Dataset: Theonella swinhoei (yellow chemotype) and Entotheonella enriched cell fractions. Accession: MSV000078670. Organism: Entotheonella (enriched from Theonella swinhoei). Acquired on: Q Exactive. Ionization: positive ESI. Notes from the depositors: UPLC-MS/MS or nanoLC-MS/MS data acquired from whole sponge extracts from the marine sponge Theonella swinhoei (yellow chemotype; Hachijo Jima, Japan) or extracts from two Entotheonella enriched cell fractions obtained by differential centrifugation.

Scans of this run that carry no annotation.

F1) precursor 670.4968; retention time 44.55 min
M/Z,Height %
149.0234,100
157.1224,12
167.0340,11
175.1330,28
227.2006,35
233.1747,13
275.2733,11
285.0095,17
293.2835,10
299.0615,11
310.3103,17
355.0696,16
359.0282,12
413.2663,14

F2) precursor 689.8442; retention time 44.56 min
M/Z,Height %
149.0235,100
150.0268,12
157.1225,21
167.0341,11
175.1331,54
233.1747,23
301.1415,16
320.2562,11
332.2924,14
381.2973,39
382.3009,8
393.2976,17
413.2665,27
621.4174,7

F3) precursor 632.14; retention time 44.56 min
M/Z,Height %
133.0862,9
149.0235,78
157.1225,41
159.1380,9
167.0340,8
175.1331,100
176.1365,9
211.9766,9
227.2005,11
233.1747,40
291.2153,8
413.2664,22
447.2927,8
630.3073,9

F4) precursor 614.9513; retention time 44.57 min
M/Z,Height %
175.1330,72
223.0636,27
225.0424,23
227.2003,33
233.1747,32
299.0613,100
300.0621,74
301.0591,55
319.0110,27
341.9929,24
355.0698,37
356.0701,40
357.0676,40
413.2658,33

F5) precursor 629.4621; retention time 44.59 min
M/Z,Height %
175.1330,75
177.0547,11
223.0636,17
227.2005,100
228.2040,18
233.1747,35
285.0096,28
299.0614,21
310.3106,11
355.0697,44
356.0702,19
357.0672,13
359.0282,18
413.2662,52

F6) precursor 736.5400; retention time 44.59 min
M/Z,Height %
157.1223,31
167.0339,22
174.9921,22
175.1328,76
227.2003,50
233.1744,31
341.3043,61
342.3079,18
348.2868,100
393.2970,69
394.3009,19
413.2662,22
429.2611,16
462.1888,26

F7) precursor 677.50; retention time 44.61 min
M/Z,Height %
233.1745,70
271.2259,16
288.2897,45
291.2169,13
309.2022,14
320.2556,21
381.2961,15
393.2980,100
394.3023,23
395.1652,14
413.2657,13
563.3733,14
621.4180,11
675.3356,13

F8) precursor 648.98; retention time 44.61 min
M/Z,Height %
149.0234,44
157.1224,36
159.1379,7
175.1329,82
176.1363,7
227.2005,100
228.2042,15
233.1746,29
291.2170,7
309.2280,4
338.3424,7
393.2972,12
413.2665,6
463.3134,4

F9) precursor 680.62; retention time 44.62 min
M/Z,Height %
147.0652,71
149.0234,100
157.1223,17
167.0340,12
171.1380,14
175.1329,44
199.1693,17
227.2006,21
233.1748,18
255.2321,19
288.2894,13
309.2011,10
312.3266,20
393.2980,25

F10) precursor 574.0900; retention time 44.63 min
M/Z,Height %
149.0235,43
157.1224,42
171.1379,35
175.1329,89
185.0786,22
199.1693,80
227.2005,100
233.1745,30
255.2319,47
301.1410,20
307.1686,24
381.2054,41
413.2661,66
531.2563,45

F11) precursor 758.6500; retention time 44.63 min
M/Z,Height %
157.1221,28
175.1330,71
199.9658,38
227.2003,41
233.1747,27
241.1797,48
259.1906,38
301.1405,30
329.1773,20
413.2658,100
414.2696,76
535.3280,22
562.3099,43
563.3121,23

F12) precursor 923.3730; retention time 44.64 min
M/Z,Height %
139.0214,19
161.0960,11
193.0684,20
195.0839,100
196.0873,12
302.1334,20
343.1725,23
358.1958,77
359.1992,16
371.2042,11
386.2266,14
389.1598,19
390.1672,13
430.2169,23

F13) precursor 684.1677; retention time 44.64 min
M/Z,Height %
149.0234,100
157.1223,26
175.1329,62
225.0426,21
233.1747,25
285.0094,38
299.0615,21
310.3094,14
312.3250,17
355.0695,22
359.0283,57
360.0283,19
413.2658,42
414.2682,13

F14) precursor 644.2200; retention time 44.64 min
M/Z,Height %
133.0861,8
149.0234,45
157.1225,33
175.1331,100
176.1362,10
211.9772,10
233.1747,27
253.1414,14
284.2943,20
413.2669,17
520.3024,13
521.3043,10
522.3034,13
642.4664,9

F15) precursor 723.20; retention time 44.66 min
M/Z,Height %
157.1228,3
171.0053,4
175.1330,7
189.0159,5
227.2008,2
233.1743,3
301.1409,27
302.1439,5
381.2962,1
393.2985,3
413.2661,100
414.2693,30
415.2729,5
462.1909,1

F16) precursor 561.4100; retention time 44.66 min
M/Z,Height %
117.0913,30
133.0862,3
149.0234,17
150.0266,5
157.1224,11
171.0053,4
171.0991,21
173.0786,23
175.1331,20
189.0158,4
233.1747,5
301.1409,28
413.2662,100
414.2697,4

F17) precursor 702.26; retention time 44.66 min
M/Z,Height %
149.0234,100
150.0267,11
167.0339,10
175.1329,3
223.0635,2
225.0429,2
285.0093,5
299.0613,4
312.3258,7
313.3293,2
355.0696,6
359.0285,6
393.2973,12
394.3005,3

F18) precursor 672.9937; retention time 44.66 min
M/Z,Height %
227.2006,100
228.2040,17
233.1749,30
284.2946,9
285.0087,12
299.0613,12
355.0701,14
356.0705,14
357.0681,12
359.0283,8
393.2982,70
394.3008,13
396.1626,9
413.2664,19

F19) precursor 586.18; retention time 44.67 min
M/Z,Height %
133.0862,6
149.0235,31
157.1223,21
175.1330,44
195.0834,5
199.1691,5
227.2005,100
228.2041,20
233.1747,16
301.1411,5
330.1242,5
357.2086,6
413.2664,18
414.2702,7

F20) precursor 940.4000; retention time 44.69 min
M/Z,Height %
139.0212,15
193.0685,18
195.0840,100
302.1338,21
343.1726,22
357.1872,17
358.1958,95
359.1992,23
374.1544,12
386.2276,18
389.1601,26
390.1665,14
430.2170,48
431.2205,12

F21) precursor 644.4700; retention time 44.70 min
M/Z,Height %
133.0862,8
149.0234,43
157.1224,43
175.1331,100
176.1363,9
193.9659,13
211.9765,22
233.1747,29
253.1413,12
284.2946,10
324.1013,7
413.2669,14
522.3045,11
642.4645,9

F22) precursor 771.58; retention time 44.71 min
M/Z,Height %
171.0053,4
175.1331,3
189.0156,4
233.1741,2
301.1406,25
302.1440,5
381.2975,2
383.2042,2
413.2658,100
414.2692,27
415.2727,4
543.1901,1

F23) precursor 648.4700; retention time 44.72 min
M/Z,Height %
149.0234,36
157.1224,33
159.1379,6
175.1330,69
176.1364,8
227.2005,100
228.2045,10
233.1748,23
291.2170,7
309.2265,5
338.3416,6
393.2983,9
413.2658,8
621.4156,5

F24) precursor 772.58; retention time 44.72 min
M/Z,Height %
171.0052,3
175.1326,3
189.0159,4
233.1750,2
301.1408,26
302.1446,5
381.2989,2
413.2659,100
414.2692,32
415.2729,6

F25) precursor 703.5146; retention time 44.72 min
M/Z,Height %
149.0234,100
150.0267,23
167.0340,10
175.1329,8
223.0634,7
285.0094,15
299.0616,14
312.3252,10
355.0694,15
356.0702,8
359.0280,17
360.0295,6
393.2973,36
394.3008,11

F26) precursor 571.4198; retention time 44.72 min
M/Z,Height %
167.0335,6
175.1329,100
182.1909,21
227.2005,56
228.2038,7
233.1745,38
234.1768,5
291.2163,12
301.1403,17
309.2274,6
393.2995,6
413.2655,66
414.2690,5
422.8026,5

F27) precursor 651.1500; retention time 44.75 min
M/Z,Height %
149.0234,31
157.1223,40
159.1380,8
175.1329,100
176.1364,12
213.1846,6
227.2005,58
228.2036,11
233.1747,34
291.2167,7
309.2296,5
383.8866,9
393.2975,9
413.2662,7

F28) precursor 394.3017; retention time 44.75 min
M/Z,Height %
57.0708,12
58.0741,3
71.0863,15
72.0896,4
149.0234,100
150.0267,53
151.0283,7
167.0342,3
168.0374,1

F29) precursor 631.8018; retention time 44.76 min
M/Z,Height %
133.0861,9
149.0234,66
157.1223,42
159.1380,8
175.1329,100
176.1363,11
227.2003,17
233.1746,40
301.1407,9
413.2657,28
414.2691,8
447.2923,8
505.3355,8
621.4168,7

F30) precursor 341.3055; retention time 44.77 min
M/Z,Height %
55.0551,9
57.0343,11
57.0707,57
67.0550,13
69.0707,100
71.0863,47
81.0705,23
83.0862,19
85.1017,28
95.0861,33
97.1017,16
109.1016,18
123.1170,9
339.3448,11

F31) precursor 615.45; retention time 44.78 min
M/Z,Height %
175.1330,97
223.0634,31
225.0424,27
227.2004,53
233.1746,36
299.0613,100
300.0620,78
301.0591,69
319.0111,27
344.9904,20
355.0697,37
356.0704,44
357.0679,48
413.2661,53

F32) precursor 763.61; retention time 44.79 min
M/Z,Height %
167.0339,7
175.1329,8
227.2008,1
233.1747,3
281.1721,4
393.2972,100
394.3005,26
395.3069,3
413.2654,2
416.1469,10
457.2640,11
472.2331,4
473.2357,2
702.2918,2

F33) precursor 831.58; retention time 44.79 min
M/Z,Height %
175.1334,8
189.0161,5
233.1748,3
301.1409,27
302.1445,4
315.1559,10
407.3308,14
413.2660,100
414.2694,29
439.3416,3
441.2970,99
442.3000,29
443.2405,8
443.3039,3

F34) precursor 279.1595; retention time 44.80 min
M/Z,Height %
57.0707,13
69.0706,3
71.0863,4
81.0008,3
81.0705,3
95.0861,4
109.0319,3
118.9429,23
136.9533,13
149.0234,100
150.0267,10
160.9895,19
179.0001,39
180.0025,3

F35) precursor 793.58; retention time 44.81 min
M/Z,Height %
167.0340,60
175.1330,100
176.1365,11
184.0734,35
227.2005,33
233.1747,42
301.1415,12
307.2628,12
357.2093,26
363.9401,11
393.2971,21
413.2662,48
477.2096,25
505.2213,10

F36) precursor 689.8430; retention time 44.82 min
M/Z,Height %
149.0234,100
150.0268,10
157.1224,18
159.1380,4
167.0340,13
175.1330,45
233.1746,19
301.1412,12
320.2563,6
332.2919,6
381.2975,20
382.3002,5
393.2980,14
413.2662,25

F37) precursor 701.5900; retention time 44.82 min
M/Z,Height %
149.0234,100
150.0266,10
167.0339,10
175.1330,3
223.0635,3
227.2005,3
285.0094,7
299.0613,6
309.2028,3
312.3258,6
355.0697,8
359.0281,8
393.2972,14
413.2662,4

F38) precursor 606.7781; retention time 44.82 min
M/Z,Height %
133.0860,24
135.1170,11
149.0234,57
157.1224,41
159.1379,6
175.1330,100
225.0421,14
229.0092,6
233.1753,35
266.9590,12
298.3099,12
310.3097,5
353.1295,9
413.2661,7

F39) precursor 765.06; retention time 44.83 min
M/Z,Height %
167.0339,39
175.1329,15
233.1742,6
281.1719,3
393.2972,100
394.3008,28
395.3088,5
413.2647,5
416.1472,19
417.1512,6
457.2641,18
458.2677,5
472.2334,9
702.2900,3

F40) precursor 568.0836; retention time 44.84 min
M/Z,Height %
149.0233,32
157.1223,23
175.1330,42
211.9759,9
227.2005,100
228.2039,13
233.1746,12
393.2970,10
407.8165,15
413.2662,9
425.8272,30
426.8280,13
443.8387,10
481.8158,13

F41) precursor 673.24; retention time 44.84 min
M/Z,Height %
227.2005,100
228.2041,19
233.1747,35
285.0096,13
299.0608,14
355.0700,16
356.0698,12
393.2981,87
394.3005,15
396.1625,23
413.2661,32
414.2693,12
534.1772,23
590.2397,18

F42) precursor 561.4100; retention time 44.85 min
M/Z,Height %
157.1221,5
167.0339,2
171.0055,2
171.0990,6
173.0785,11
175.1329,12
176.1366,1
189.0161,2
233.1741,5
299.0613,1
301.1407,19
413.2660,100
414.2684,2
479.8252,1

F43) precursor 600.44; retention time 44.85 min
M/Z,Height %
133.0860,17
149.0234,64
157.1224,49
175.1330,100
195.0840,25
233.1746,37
301.1408,16
389.2498,19
413.2660,61
414.2692,16
447.2932,24
505.3350,24
563.3776,16
598.4365,29

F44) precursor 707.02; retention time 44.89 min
M/Z,Height %
149.0233,100
150.0267,10
157.1223,32
167.0338,18
175.1329,76
185.0631,25
227.2004,9
233.1746,28
255.2323,8
301.1409,20
361.0261,9
393.2971,9
413.2657,66
414.2693,16

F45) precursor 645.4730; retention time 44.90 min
M/Z,Height %
149.0233,57
157.1224,44
159.1381,11
167.0340,5
175.1329,100
176.1363,12
233.1746,28
253.1401,9
264.0645,5
291.2155,8
362.1415,5
413.2661,21
414.2687,9
621.4172,11

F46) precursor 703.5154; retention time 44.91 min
M/Z,Height %
149.0234,100
150.0267,20
175.1330,14
223.0636,11
285.0094,26
299.0615,24
312.3258,81
313.3290,21
355.0697,29
356.0706,11
359.0281,27
360.0283,11
393.2972,36
394.3006,11

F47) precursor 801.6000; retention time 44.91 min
M/Z,Height %
167.0339,11
168.0370,2
171.0056,3
189.0161,3
301.1407,23
413.2658,100

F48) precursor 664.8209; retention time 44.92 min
M/Z,Height %
149.0234,46
157.1223,36
167.0554,9
175.1329,90
225.0427,11
227.2005,100
228.2040,8
233.1748,36
239.0940,12
285.0093,14
299.0611,9
359.0285,56
393.2975,13
413.2667,13

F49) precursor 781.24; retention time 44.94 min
M/Z,Height %
167.0338,9
171.0056,1
175.1330,3
189.0156,2
199.1690,6
227.2005,59
228.2038,11
241.1798,2
255.2318,7
256.2357,1
281.1729,3
301.1407,11
393.2971,100
413.2659,49

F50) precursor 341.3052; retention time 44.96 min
M/Z,Height %
57.0344,10
57.0707,54
67.0550,12
69.0707,100
71.0863,45
81.0705,26
83.0862,22
85.1018,27
95.0861,34
97.1017,17
109.1016,20
123.1172,11
135.1168,7
339.3447,13

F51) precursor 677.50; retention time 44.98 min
M/Z,Height %
149.0234,100
150.0266,11
157.1223,30
159.1379,7
167.0340,12
173.1324,12
175.1330,71
176.1364,9
227.2003,6
233.1746,29
288.2897,15
393.2977,34
394.3003,7
675.3325,8

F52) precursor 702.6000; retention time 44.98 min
M/Z,Height %
149.0233,81
150.0266,8
167.0338,9
175.1330,5
223.0635,4
285.0093,8
299.0612,7
312.3257,100
313.3289,22
355.0695,10
356.0699,3
359.0280,10
360.0284,3
393.2969,9

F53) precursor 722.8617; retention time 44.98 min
M/Z,Height %
149.0234,18
157.1224,6
171.0054,3
175.1329,15
189.0161,4
227.2003,3
233.1745,5
301.1408,27
302.1444,4
381.2979,3
393.2973,6
413.2660,100
414.2693,23
415.2729,3

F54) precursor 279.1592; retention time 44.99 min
M/Z,Height %
57.0708,12
71.0863,4
81.0010,3
81.0705,3
90.9483,3
95.0861,3
109.0320,3
118.9429,23
136.9533,15
149.0234,100
150.0267,10
160.9895,20
179.0002,41
180.0027,3

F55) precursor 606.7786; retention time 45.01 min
M/Z,Height %
133.0862,25
149.0234,34
157.1223,47
159.1381,12
175.1330,100
176.1363,10
215.1258,9
217.1040,16
225.0424,10
233.1747,35
266.9584,12
312.3254,52
313.3281,11
353.1252,10

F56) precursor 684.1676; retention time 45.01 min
M/Z,Height %
149.0234,47
157.1224,13
175.1330,31
225.0426,8
233.1746,12
285.0097,13
299.0618,9
301.1408,18
312.3259,100
313.3290,28
355.0695,12
359.0283,24
413.2662,51
414.2696,17

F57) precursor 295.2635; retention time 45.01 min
M/Z,Height %
57.0707,46
67.0550,27
69.0707,100
71.0863,33
81.0705,58
83.0862,60
95.0861,69
97.1017,49
109.1016,46
111.1172,25
121.1015,24
123.1171,23
133.1013,22
148.9897,29

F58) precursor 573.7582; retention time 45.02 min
M/Z,Height %
149.0235,32
157.1224,36
171.1381,14
175.1330,73
182.1904,15
185.0787,12
199.1693,76
227.2005,100
233.1747,27
255.2318,20
301.1410,17
381.2054,10
413.2664,55
414.2693,11

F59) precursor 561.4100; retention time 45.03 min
M/Z,Height %
117.0914,32
133.0860,3
149.0234,23
150.0267,7
157.1224,10
171.0054,3
171.0993,13
173.0786,18
175.1330,18
189.0163,4
233.1744,7
301.1408,27
312.3257,4
413.2662,100

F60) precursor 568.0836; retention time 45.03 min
M/Z,Height %
133.0863,10
149.0235,52
157.1224,23
175.1331,51
211.9769,10
227.2006,100
228.2039,12
233.1746,16
312.3257,18
407.8187,15
425.8272,35
426.8281,15
443.8394,11
481.8168,16

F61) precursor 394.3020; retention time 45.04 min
M/Z,Height %
57.0708,11
58.0741,3
71.0863,15
72.0896,4
149.0235,100
150.0268,57
151.0287,7
167.0340,2
168.0376,1

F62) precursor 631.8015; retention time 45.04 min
M/Z,Height %
149.0235,99
150.0268,12
157.1225,42
167.0341,10
175.1330,100
176.1364,10
177.0547,10
211.9769,11
227.2006,23
228.2042,13
233.1748,41
312.3258,28
413.2664,27
414.2706,10

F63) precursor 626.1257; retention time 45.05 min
M/Z,Height %
149.0235,65
157.1225,19
175.1330,44
223.0632,11
227.2006,71
233.1746,16
285.0094,17
299.0610,16
312.3260,100
313.3293,78
314.3328,10
355.0693,27
359.0286,12
413.2660,10

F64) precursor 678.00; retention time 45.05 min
M/Z,Height %
149.0235,83
157.1224,43
173.1326,12
175.1330,100
233.1747,37
288.2902,22
312.3263,38
389.2516,11
393.2980,51
394.3001,12
447.2923,13
505.3346,11
563.3780,14
621.4184,14

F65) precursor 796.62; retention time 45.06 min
M/Z,Height %
167.0339,100
175.1327,1
199.1691,8
227.2005,85
228.2039,14
255.2323,10
256.2356,1
279.1587,4
413.2673,2
518.4113,1
595.2602,1

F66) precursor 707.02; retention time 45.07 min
M/Z,Height %
149.0234,100
150.0267,19
157.1224,26
167.0340,13
175.1330,58
233.1747,24
301.1409,26
312.3259,64
313.3293,94
314.3322,45
393.2973,37
394.3005,14
413.2661,90
414.2691,21

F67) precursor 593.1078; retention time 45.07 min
M/Z,Height %
149.0234,19
157.1224,13
175.1330,30
199.1693,73
227.2006,76
228.2040,14
239.0948,19
285.0095,62
286.0099,13
299.0616,57
312.3258,100
313.3289,20
355.0698,32
531.2566,22

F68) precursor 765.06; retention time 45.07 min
M/Z,Height %
167.0340,29
175.1330,13
227.2005,3
233.1747,5
281.1722,4
375.1990,2
393.2975,100
394.3007,29
395.3071,5
413.2658,5
457.2637,3
472.2340,5
702.2916,4
703.2888,3

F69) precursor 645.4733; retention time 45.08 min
M/Z,Height %
149.0235,55
157.1223,42
159.1379,11
167.0340,9
175.1330,100
176.1362,10
233.1750,35
253.1414,11
301.1396,10
312.3260,39
334.3079,45
335.3106,14
413.2666,30
414.2690,13

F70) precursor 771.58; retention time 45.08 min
M/Z,Height %
171.0054,3
175.1331,5
189.0159,4
233.1746,1
301.1408,25
302.1444,4
307.2634,1
381.2975,2
383.2033,2
413.2661,100
414.2694,29
415.2723,3

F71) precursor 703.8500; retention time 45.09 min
M/Z,Height %
149.0234,30
150.0267,3
167.0340,3
175.1331,1
285.0096,2
299.0620,2
312.3258,100
313.3291,26
314.3323,3
355.0690,2
359.0282,2
393.2972,5

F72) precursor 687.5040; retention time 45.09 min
M/Z,Height %
223.0636,22
225.0428,22
233.1747,100
285.0096,41
299.0614,32
312.3259,38
355.0695,46
356.0701,25
359.0283,74
360.0288,48
361.0257,36
393.2972,73
413.2658,53
414.2693,22

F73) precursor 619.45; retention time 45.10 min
M/Z,Height %
171.1380,6
175.1330,24
199.1690,3
227.2001,3
233.1746,10
255.2318,9
291.2158,3
309.2020,8
312.3257,100
313.3296,6
413.2674,3
447.2912,4
505.3344,3
563.3773,4

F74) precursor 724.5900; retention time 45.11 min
M/Z,Height %
157.1224,5
167.0338,3
171.0053,3
175.1330,14
189.0162,5
227.2006,2
233.1745,5
301.1408,28
302.1441,6
312.3273,5
393.2971,5
413.2660,100
414.2693,28
415.2734,5

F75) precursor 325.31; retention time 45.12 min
M/Z,Height %
69.0707,13
71.0863,2
81.0705,3
83.0861,4
89.0603,2
95.0861,4
97.1017,4
98.9847,100
109.1015,3
111.1172,2
123.1171,2
135.1167,1
174.9922,13
215.0701,2

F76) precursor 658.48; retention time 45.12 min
M/Z,Height %
227.2005,77
228.2037,22
233.1746,100
234.1784,14
291.2156,19
301.1406,15
312.3260,24
367.2678,14
389.2517,21
413.2656,38
447.2933,27
505.3359,26
563.3766,22
621.4179,30

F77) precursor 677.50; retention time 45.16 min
M/Z,Height %
199.9657,16
233.1746,61
288.2894,21
309.1978,14
312.3258,100
313.3296,17
334.3079,17
389.2508,15
393.2983,66
447.2937,15
505.3353,18
563.3738,19
621.4184,17
675.3358,14

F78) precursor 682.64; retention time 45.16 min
M/Z,Height %
149.0233,3
157.1223,2
175.1329,6
233.1743,2
301.1405,3
312.3257,100
313.3288,24
314.3320,2
359.0283,2
413.2659,12
414.2690,2

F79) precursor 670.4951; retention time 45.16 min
M/Z,Height %
149.0234,99
157.1223,16
175.1330,43
227.2005,47
233.1746,20
285.0095,22
299.0615,18
312.3258,100
313.3290,24
355.0697,24
359.0284,19
360.0285,12
361.0257,9
413.2658,21

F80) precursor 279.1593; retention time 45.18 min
M/Z,Height %
57.0707,13
71.0863,4
81.0009,3
81.0705,3
90.9482,3
95.0861,3
109.0320,3
118.9429,30
136.9533,18
149.0234,100
150.0267,9
160.9895,24
179.0002,52
180.0027,3

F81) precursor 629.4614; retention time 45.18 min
M/Z,Height %
175.1329,65
223.0634,16
227.2004,100
228.2039,20
233.1745,31
285.0095,26
299.0610,19
312.3258,72
313.3284,15
355.0697,42
356.0706,18
357.0680,11
359.0282,13
413.2660,45

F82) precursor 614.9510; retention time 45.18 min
M/Z,Height %
175.1328,100
225.0422,28
227.2003,65
233.1742,41
299.0612,79
300.0619,65
301.0589,57
312.3255,89
334.3074,32
344.9896,27
355.0691,29
356.0698,38
357.0676,48
413.2660,56

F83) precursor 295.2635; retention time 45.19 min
M/Z,Height %
57.0707,51
67.0550,33
69.0707,100
71.0863,38
81.0705,74
83.0862,67
95.0861,82
97.1017,59
109.1016,56
121.1015,32
123.1171,28
133.1013,29
148.9897,36
283.0303,35

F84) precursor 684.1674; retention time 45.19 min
M/Z,Height %
149.0234,11
157.1224,3
175.1330,9
233.1746,4
285.0094,4
299.0617,3
301.1410,5
312.3260,100
313.3291,29
314.3321,3
355.0695,3
359.0284,7
413.2662,16
414.2694,5

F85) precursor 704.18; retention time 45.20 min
M/Z,Height %
149.0234,30
150.0266,4
167.0339,3
312.3257,100
313.3289,28
314.3317,3
355.0697,1
359.0285,1
393.2971,3

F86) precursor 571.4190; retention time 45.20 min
M/Z,Height %
163.1329,9
175.1330,100
182.1905,26
227.2005,67
228.2037,11
233.1747,44
301.1407,20
312.3259,43
313.3293,15
393.2979,11
413.2662,99
414.2694,13
447.2913,9
569.3140,16

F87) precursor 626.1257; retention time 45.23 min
M/Z,Height %
149.0234,7
157.1226,2
175.1328,5
223.0633,2
225.0429,1
227.2004,9
233.1743,2
285.0098,3
299.0618,2
312.3259,100
313.3292,74
314.3324,12
355.0702,3
359.0291,2

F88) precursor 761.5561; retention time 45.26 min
M/Z,Height %
167.0556,8
175.1330,16
225.0426,7
227.2003,15
285.0094,12
299.0615,25
300.0619,10
301.0591,7
312.3261,9
355.0697,10
359.0281,16
360.0289,8
393.2973,100
759.5501,17

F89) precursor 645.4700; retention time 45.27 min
M/Z,Height %
149.0233,21
157.1224,15
175.1328,33
176.1360,4
233.1745,13
253.1411,6
312.3255,33
313.3286,9
334.3077,100
335.3111,23
362.1409,4
413.2640,11
447.2939,4
621.4161,4

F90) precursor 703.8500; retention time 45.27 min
M/Z,Height %
149.0233,28
150.0266,3
167.0338,3
312.3257,100
313.3289,26
314.3321,3
393.2973,3

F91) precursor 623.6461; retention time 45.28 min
M/Z,Height %
57.0344,3
59.0500,19
87.0447,3
99.0810,1
115.0756,2
117.0914,3
227.2003,2
312.3258,100
313.3291,23
314.3326,2
